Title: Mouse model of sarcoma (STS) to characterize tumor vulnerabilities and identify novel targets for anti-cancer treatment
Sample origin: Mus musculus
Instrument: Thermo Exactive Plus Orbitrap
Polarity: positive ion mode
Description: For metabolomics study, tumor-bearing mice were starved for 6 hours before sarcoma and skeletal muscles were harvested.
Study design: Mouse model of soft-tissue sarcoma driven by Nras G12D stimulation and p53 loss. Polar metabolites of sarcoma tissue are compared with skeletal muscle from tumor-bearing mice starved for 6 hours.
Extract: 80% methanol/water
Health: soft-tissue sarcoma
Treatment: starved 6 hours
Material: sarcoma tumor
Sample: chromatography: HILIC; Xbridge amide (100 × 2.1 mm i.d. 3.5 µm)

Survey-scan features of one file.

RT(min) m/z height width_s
6.15 746.570 4.8e5 42
6.15 796.583 2.7e5 49
6.15 794.605 2.6e5 45
6.15 742.575 2.4e5 41
6.15 769.593 1.4e5 48
6.15 238.094 4.9e4 37
6.15 718.573 4.0e4 42
6.20 115.095 2.7e4 79
6.20 143.129 2.4e4 13
6.20 726.543 2.3e4 41
6.23 88.076 4.6e5 121
6.23 822.600 5.5e4 42
6.23 798.594 4.5e4 55
6.25 413.266 3.2e4 54
6.25 435.167 2.5e4 54
6.32 349.082 2.9e4 27
6.35 178.134 2.7e5 16
6.35 745.593 5.6e4 41
6.37 84.509 6.1e4 9
6.37 81.618 3.1e4 9
6.37 95.024 2.4e4 27
6.40 104.992 1.2e5 74
6.40 268.999 9.5e4 40
6.40 284.973 8.9e4 74
6.40 770.602 6.1e4 48
6.40 186.996 5.6e4 52
6.40 282.049 4.5e4 22
6.40 300.947 4.0e4 61
6.42 772.585 4.3e5 41
6.42 792.553 2.4e5 36
6.42 487.179 2.1e5 20
6.42 266.075 1.6e5 27
6.42 744.590 1.3e5 47
6.42 768.552 3.7e4 42
6.42 820.621 2.7e4 43
6.42 745.623 2.4e4 28
6.42 92.733 2.2e4 22
6.42 90.066 2.2e4 40
6.44 244.155 2.5e5 25
6.44 342.073 1.4e5 12
6.44 120.076 4.7e4 10
6.44 205.087 4.7e4 17
6.47 112.095 8.5e4 99
6.47 205.094 7.4e4 17
6.47 84.620 3.3e4 14
6.47 113.048 3.1e4 24
6.47 205.107 2.6e4 10
6.49 184.064 3.8e4 44
6.51 111.055 2.1e5 70
6.53 146.060 4.4e5 27
6.53 114.091 3.3e5 77
6.53 132.081 1.2e5 19
6.53 302.197 6.6e4 26
6.53 409.188 3.3e4 11
6.53 813.611 2.6e4 33
6.53 92.733 2.4e4 15
6.53 233.150 2.4e4 8
6.53 143.073 2.4e4 19
6.53 208.170 2.3e4 63
6.55 171.149 4.9e5 148
6.55 166.079 1.3e5 21
6.55 206.095 3.6e4 16
6.55 166.075 2.8e4 17
6.58 118.065 2.7e5 20
6.58 159.092 1.7e5 20
6.58 144.081 1.5e5 20
6.58 120.076 9.3e4 16
6.58 205.090 3.4e4 8
6.58 249.061 3.1e4 24
6.58 189.068 2.8e4 18
6.60 149.060 1.9e5 22
6.60 91.054 1.4e5 26
6.60 170.060 6.9e4 17
6.60 167.084 6.5e4 24
6.60 93.070 6.0e4 21
6.60 127.123 4.7e4 17
6.60 85.028 4.7e4 4
6.60 228.083 3.5e4 14
6.60 84.507 2.5e4 17
6.60 83.060 2.2e4 118
6.62 136.062 3.9e5 39
6.62 116.118 1.1e5 12
6.62 232.166 5.0e4 9
6.62 155.045 4.3e4 17
6.62 132.096 4.0e4 4
6.62 188.078 2.9e4 18
6.62 77.038 2.4e4 15
6.62 107.049 1.0e5 21
6.62 496.340 3.8e4 8
6.62 185.140 2.8e4 13
6.65 131.049 2.0e5 22
6.65 104.058 9.8e4 21
6.65 120.077 9.5e4 18
6.65 132.096 7.4e4 7
6.65 256.097 6.1e4 16
6.65 121.078 5.5e4 21
6.65 79.054 2.7e4 22
6.65 102.046 2.5e4 22
6.65 166.110 2.4e4 13
6.65 119.073 2.4e4 18
